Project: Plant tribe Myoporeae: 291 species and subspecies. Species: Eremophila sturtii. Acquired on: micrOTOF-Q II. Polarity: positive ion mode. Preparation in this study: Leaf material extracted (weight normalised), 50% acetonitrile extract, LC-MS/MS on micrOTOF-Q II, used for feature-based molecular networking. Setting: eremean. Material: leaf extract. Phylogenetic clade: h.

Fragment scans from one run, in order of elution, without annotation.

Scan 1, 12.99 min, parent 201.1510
strong (>30%): 79.054 91.056 93.069 105.070 107.085 117.070 119.085 131.086 145.100 159.115
medium (5-30%): 67.055 69.071 77.038 81.069 95.085 106.072 109.098 115.051 116.057 118.077 121.101 128.067 129.069 130.077 132.086 133.104 143.084 144.095 146.104 157.100 171.112 173.128
weak (<5%): 94.072 158.113 160.119 172.114

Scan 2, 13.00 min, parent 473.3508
strong (>30%): 201.163
medium (5-30%): 145.100 202.166 219.177
weak (<5%): 105.074 109.102 119.093 159.113 162.135 191.175 217.158 218.157 220.179 236.176

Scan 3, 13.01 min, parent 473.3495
strong (>30%): 201.164
medium (5-30%): 145.102 202.168 219.173
weak (<5%): 105.069 121.100 146.107 160.132 161.130 190.118 195.143 203.170 217.157 220.179 237.184 339.973

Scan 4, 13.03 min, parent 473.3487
strong (>30%): 201.164
medium (5-30%): 145.103 202.167 219.177
weak (<5%): 105.068 119.087 146.101 159.115 161.132 217.159 220.179

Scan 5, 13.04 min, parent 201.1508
strong (>30%): 91.054 93.070 105.070 131.085 145.101 159.117
medium (5-30%): 67.054 77.038 79.054 81.070 95.086 106.074 107.086 109.100 115.054 117.070 119.085 121.100 129.071 130.077 132.090 133.102 143.085 144.093 146.106 157.100 160.123 173.131
weak (<5%): 69.069 92.058 103.055 108.090 116.064 147.112 158.108 171.115

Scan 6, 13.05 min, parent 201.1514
strong (>30%): 79.053 91.054 93.070 105.070 117.070 131.086 145.101 159.117
medium (5-30%): 67.054 77.039 81.070 95.086 106.074 107.085 109.101 119.086 121.103 129.070 130.078 133.100 143.086 144.094 146.105 157.100 160.122 173.132
weak (<5%): 69.069 103.054 115.056 118.075 120.088 128.062 132.090 158.108 171.118 172.124

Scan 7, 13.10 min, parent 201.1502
strong (>30%): 91.054 93.070 105.070 117.070 131.086 145.102 159.116
medium (5-30%): 67.054 77.039 79.054 81.070 95.086 107.086 109.101 118.077 119.085 121.102 129.070 130.078 132.091 133.100 143.083 144.090 146.105 157.102 160.121
weak (<5%): 92.058 103.055 104.061 106.078 108.089 116.065 128.060 147.113 158.108 172.120

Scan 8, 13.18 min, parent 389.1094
strong (>30%): 331.080 356.092 357.092 359.074 373.089 374.101
medium (5-30%): 313.065 314.066 325.083 328.103 332.073 341.082 343.079 355.084 359.183 360.080 361.078 375.095

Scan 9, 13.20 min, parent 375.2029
strong (>30%): 83.048 95.049 201.127 315.200
medium (5-30%): 67.055 96.053 107.087 113.095 119.081 121.101 133.103 139.070 151.064 159.114 173.129 175.149 177.126 191.144 192.154 194.158 202.137 209.144 210.155 213.129 241.187 246.163 253.217 269.189 292.200 293.176 297.199 302.190 315.326 316.198 333.201 375.202

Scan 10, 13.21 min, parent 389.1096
strong (>30%): 331.082 356.089 359.078 373.091 374.099
medium (5-30%): 313.072 325.071 327.074 328.088 332.085 341.063 343.078 345.100 355.078 357.092 359.200 360.083 375.108
weak (<5%): 314.077 326.042 326.082 328.263 329.099 338.124 342.076 344.083 358.980 378.224

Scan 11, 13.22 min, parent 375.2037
strong (>30%): 67.054 83.049 95.050 201.129 315.195
medium (5-30%): 84.053 95.084 96.053 111.041 113.096 119.085 121.099 133.099 133.125 159.120 161.134 173.134 175.146 177.125 187.110 187.146 191.142 202.135 203.142 213.125 215.106 233.163 241.155 269.192 269.224 297.188 297.217 298.186 302.197 316.203 333.202

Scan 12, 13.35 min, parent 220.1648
strong (>30%): 81.069 91.053 93.069 95.086 105.071 107.086 119.086 131.085 133.102 145.100 159.115 201.165
medium (5-30%): 65.039 67.054 69.071 79.053 83.086 109.100 117.069 121.101 123.079 128.063 130.078 132.085 135.115 144.093 146.105 147.114 149.133 157.095 160.122 161.130 173.132 175.153 176.141 202.169
